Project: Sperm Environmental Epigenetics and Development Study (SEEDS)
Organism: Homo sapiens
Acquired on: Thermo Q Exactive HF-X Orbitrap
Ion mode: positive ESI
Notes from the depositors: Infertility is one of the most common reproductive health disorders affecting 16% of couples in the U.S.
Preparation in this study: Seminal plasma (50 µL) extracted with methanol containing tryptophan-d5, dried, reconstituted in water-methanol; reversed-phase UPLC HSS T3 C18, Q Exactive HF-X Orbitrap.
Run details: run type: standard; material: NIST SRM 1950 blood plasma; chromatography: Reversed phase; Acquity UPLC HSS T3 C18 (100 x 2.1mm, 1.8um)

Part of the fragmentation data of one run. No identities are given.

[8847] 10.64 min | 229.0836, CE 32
84.960 99
136.955 51
152.930 65
166.947 44
168.925 94
169.926 109
182.942 134
184.911 35
185.926 36
186.931 112
187.935 46
196.922 85
196.958 170
197.045 39
200.951 77
201.042 46
203.939 38
204.940 109
214.965 120
215.008 35
215.060 70
229.083 999

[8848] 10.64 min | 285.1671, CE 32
80.948 6
84.960 28
141.089 30
238.874 11
256.882 13
285.168 999

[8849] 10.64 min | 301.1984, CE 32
84.960 21
175.046 44
193.057 22
254.847 21
268.931 15
272.858 34
286.937 17
287.055 17
287.862 24
301.202 999

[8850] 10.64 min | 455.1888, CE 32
50.574 38
50.578 28
112.704 21
279.193 235
455.189 999

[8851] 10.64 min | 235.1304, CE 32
72.938 43
84.960 202
102.971 54
148.990 45
163.028 90
179.106 75
188.969 65
189.043 112
202.985 78
203.058 72
206.982 54
207.053 177
220.906 87
220.989 89
235.131 999

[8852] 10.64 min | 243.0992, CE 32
84.960 132
167.887 46
168.925 86
182.907 56
182.940 50
183.913 89
184.912 275
185.914 41
196.920 180
196.971 56
199.066 72
202.875 100
202.919 60
210.934 103
211.063 248
214.931 88
220.884 221
228.917 124
228.948 114
228.994 44
229.076 999

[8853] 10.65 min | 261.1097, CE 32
72.902 239
74.931 239
83.086 232
84.960 857
116.986 285
135.013 999
153.024 543
169.924 399
185.929 258
186.928 280
201.046 493
204.940 331
214.962 699
218.873 317
220.883 474
229.081 238
232.967 335
247.049 572
248.902 275

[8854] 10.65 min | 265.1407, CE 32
72.937 100
83.086 115
84.960 218
202.986 248
208.885 108
219.901 106
220.953 106
220.994 423
227.955 126
232.998 176
237.909 262
251.006 177
265.140 999

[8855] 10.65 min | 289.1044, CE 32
84.960 999
90.978 414
158.965 405
216.875 418
225.084 345
230.908 354
242.930 858
243.093 457
274.948 472

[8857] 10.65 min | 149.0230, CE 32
84.960 999
119.217 73
121.029 104
149.024 309

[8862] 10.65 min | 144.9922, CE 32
84.960 999
98.987 81
99.044 74
102.970 91
116.997 48

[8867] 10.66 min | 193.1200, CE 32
56.943 94
56.965 79
72.937 321
74.953 58
84.960 999
90.948 150
102.948 69
102.971 55
103.939 54
104.963 108
115.007 154
116.963 345
118.943 83
128.957 105
132.957 480
133.017 319
146.968 239
147.967 94
150.969 106
151.029 56
160.953 268
161.012 991
164.982 124
178.964 205
179.023 309
193.124 189

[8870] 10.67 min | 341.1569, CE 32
123.042 950
137.057 999
178.154 509

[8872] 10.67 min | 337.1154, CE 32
80.948 133
190.872 263
202.874 392
208.883 417
218.866 999
219.944 134
220.885 427
248.880 149
258.861 222
262.892 123
290.960 226
308.897 374
322.915 374

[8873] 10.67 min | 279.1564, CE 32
55.019 79
80.948 166
84.960 379
149.023 999
182.966 87
186.923 100
190.873 207
208.884 301
214.921 95
215.771 132
226.897 110
232.928 265
233.069 141
250.937 107
264.874 183

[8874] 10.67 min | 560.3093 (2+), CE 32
101.718 27
137.233 25
177.115 27
238.631 25
284.239 28
304.813 29
408.839 34
560.309 999
1097.609 99
1098.634 68

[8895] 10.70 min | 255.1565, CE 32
80.948 288
84.960 999
139.073 454
159.118 157
168.924 148
196.920 470
212.945 194
223.063 234
225.044 381
226.925 194
227.022 378
240.937 930
241.038 460
241.949 185

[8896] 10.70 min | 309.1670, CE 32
72.937 404
80.948 308
84.937 200
84.960 280
113.095 153
120.961 127
121.066 135
163.007 156
190.874 583
191.877 181
206.868 268
207.876 172
208.883 999
218.871 467
220.882 185
224.881 258
236.880 550
262.887 839
277.142 176
291.192 188
294.955 237

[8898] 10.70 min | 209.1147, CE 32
72.938 117
80.057 55
80.948 49
84.960 999
90.949 79
93.069 66
99.080 197
102.971 96
114.985 116
118.944 82
130.979 155
131.001 58
132.995 209
144.982 159
148.990 177
158.973 284
162.994 199
176.984 920
177.014 69
194.991 92
209.118 732

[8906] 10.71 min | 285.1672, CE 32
80.948 201
84.960 999
148.850 127
165.182 147
208.238 162
238.874 460
240.871 158
242.932 138
253.069 153
256.883 564
271.084 204

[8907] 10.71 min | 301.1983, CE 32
51.941 40
84.959 33
173.049 91
175.045 85
193.056 63
198.857 43
253.868 59
254.846 65
259.088 62
272.858 105
287.048 46
287.862 75
301.200 999

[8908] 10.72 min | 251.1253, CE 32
80.949 114
84.960 127
98.985 148
99.080 86
161.011 194
173.011 375
174.956 102
188.970 555
191.061 116
192.967 120
206.980 999
218.979 393
220.993 151
236.991 558

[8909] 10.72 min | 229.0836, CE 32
84.960 624
99.080 246
136.953 307
152.932 344
166.946 485
168.925 655
169.926 642
182.941 999
186.932 749
187.937 297
196.921 346
196.957 997
200.951 537
202.923 264
203.939 340
204.940 821
214.966 640
215.061 289
218.868 454

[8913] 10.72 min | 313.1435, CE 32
91.054 336
149.023 199
265.021 84
266.999 53
281.051 240
283.031 165
296.951 78
297.045 56
299.061 999

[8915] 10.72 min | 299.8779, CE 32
73.047 226
91.055 163
105.935 194
141.092 703
195.873 184
201.863 196
211.133 567
213.885 218
240.120 185
255.862 670
269.874 277
271.145 427
272.857 203
281.052 205
282.055 231
284.048 203
285.855 999

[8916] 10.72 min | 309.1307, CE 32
55.935 120
72.937 319
84.960 184
119.894 102
190.871 477
191.881 157
206.866 231
208.883 999
218.870 430
224.878 164
234.863 127
236.880 354
262.886 548
263.895 139
277.145 125
291.186 114
294.906 157

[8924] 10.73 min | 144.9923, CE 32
84.960 999
98.987 93
99.044 74
102.970 85
116.998 57

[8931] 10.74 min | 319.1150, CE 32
67.935 50
84.937 69
201.866 87
202.873 268
203.877 61
218.869 336
219.875 118
220.884 485
248.879 40
304.939 153
319.111 999

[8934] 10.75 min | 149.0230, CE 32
78.277 69
78.803 79
84.960 999
136.721 74
149.025 327

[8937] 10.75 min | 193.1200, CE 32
56.942 91
56.965 101
72.937 259
74.953 64
84.960 973
90.948 167
102.949 79
102.970 73
103.939 60
104.963 108
115.007 164
116.962 302
118.942 65
128.956 99
132.958 468
133.017 311
134.974 64
145.964 44
146.967 222
147.966 85
150.969 113
151.027 59
160.953 238
161.012 999
164.982 110
178.964 197
179.023 320
193.123 154

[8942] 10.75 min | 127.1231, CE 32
80.993 60
84.081 65
95.009 154
99.003 134
113.019 999

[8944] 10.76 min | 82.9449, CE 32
55.055 999
56.050 202

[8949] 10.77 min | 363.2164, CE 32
222.900 999

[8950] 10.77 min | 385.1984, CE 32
124.316 141
183.291 133
204.187 170
223.901 131
385.203 999

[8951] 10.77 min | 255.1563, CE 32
51.057 98
80.948 258
84.960 876
105.033 109
139.073 482
179.958 125
180.918 143
196.920 509
198.928 274
211.027 130
212.943 180
214.930 209
223.064 293
225.044 372
227.022 396
240.939 999
241.039 504
241.950 226

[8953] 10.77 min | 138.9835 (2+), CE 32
116.740 910
121.101 929
264.466 999

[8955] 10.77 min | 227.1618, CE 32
84.960 999
90.042 57
90.976 169
99.080 87
102.970 76
123.080 74
134.958 166
159.015 73
167.919 63
168.925 754
180.964 85
182.990 155
183.912 164
184.975 69
185.929 468
186.936 474
194.936 99
194.974 69
195.099 838
195.136 228
203.939 682
209.114 537
209.152 75
212.946 794
212.993 104
213.958 187
227.164 297

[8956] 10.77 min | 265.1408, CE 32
84.960 763
146.977 345
147.114 204
176.018 210
176.901 288
190.986 321
202.985 856
205.074 222
207.136 999
208.883 341
220.996 900
227.952 389
232.995 524
236.879 260
237.911 665
251.008 607

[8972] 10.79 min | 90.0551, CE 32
72.081 999

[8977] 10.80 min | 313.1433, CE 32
91.054 287
149.023 196
202.875 75
265.021 80
267.002 52
281.050 224
283.030 148
295.204 51
297.045 91
299.062 999
300.060 45
313.142 151

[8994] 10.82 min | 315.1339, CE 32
84.937 17
84.960 18
85.029 96
86.032 18
136.075 53
138.054 22
148.075 35
150.090 15
174.090 36
188.068 27
191.079 51
213.102 20
231.109 26
243.110 49
269.123 49
283.042 20
285.014 17
287.067 15
287.138 104
297.119 26
300.107 39
301.056 86
315.130 999

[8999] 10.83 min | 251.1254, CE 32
80.948 114
84.960 201
98.984 206
123.042 104
161.012 212
173.011 325
188.970 469
205.010 98
206.980 999
207.980 95
218.977 395
219.054 210
220.998 119
236.992 506

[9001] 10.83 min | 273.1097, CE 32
51.940 130
67.935 206
84.960 272
154.963 74
162.917 90
165.867 78
200.919 176
201.867 255
202.874 353
202.913 670
203.880 225
216.893 103
218.869 677
219.877 278
220.883 920
230.908 230
240.888 127
245.083 112
258.900 999
259.077 174
273.110 772

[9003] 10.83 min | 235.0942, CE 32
72.937 186
84.959 724
129.069 196
145.017 341
163.029 471
188.919 232
188.969 441
189.044 592
203.057 276
206.983 321
207.053 673
220.905 288
220.987 290
235.091 999

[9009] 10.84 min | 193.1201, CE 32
56.942 66
56.965 88
72.937 253
74.953 46
84.960 999
90.948 147
102.948 67
102.971 63
104.963 91
115.007 147
116.963 259
118.943 72
128.957 85
132.958 430
133.017 290
134.974 44
145.965 41
146.968 195
147.966 72
150.969 121
151.028 76
160.953 204
161.012 930
164.980 120
178.965 180
179.023 352

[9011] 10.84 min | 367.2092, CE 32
55.041 26
75.951 24
80.949 30
269.194 44
367.212 999

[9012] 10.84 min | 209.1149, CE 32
72.937 101
80.946 44
84.960 999
90.948 88
99.080 132
102.970 77
107.087 50
114.984 133
118.943 66
130.979 154
131.001 83
132.995 155
144.983 158
146.976 52
148.990 128
149.062 59
149.095 46
158.973 208
162.993 174
163.111 52
167.070 546
176.984 596
177.091 47
194.991 56
209.117 526

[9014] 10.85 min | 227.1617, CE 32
55.935 75
84.960 999
90.977 166
95.086 186
96.995 60
132.909 62
134.959 199
149.095 89
159.014 82
167.069 98
167.915 73
168.925 749
180.967 109
182.991 132
183.912 120
185.928 421
186.937 333
194.936 80
195.100 712
195.136 80
196.919 68
198.984 58
203.938 705
209.115 405
212.945 774
212.994 116
213.960 115
227.164 121

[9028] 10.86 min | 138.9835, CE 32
130.225 999

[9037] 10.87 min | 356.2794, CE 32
58.065 393
81.070 69
84.081 26
86.096 31
123.117 165
139.114 16
140.144 103
167.032 19
217.146 19
356.283 999

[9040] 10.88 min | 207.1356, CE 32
80.948 102
84.930 151
84.960 702
98.960 95
98.975 101
99.080 395
100.991 157
102.948 106
116.984 132
127.955 107
128.957 418
128.986 174
142.936 98
145.963 208
146.967 778
146.996 494
147.967 108
157.967 124
160.947 388
161.012 105
164.978 345
165.008 244
174.991 316
177.956 168
178.958 999
192.970 958
193.007 97
207.136 933
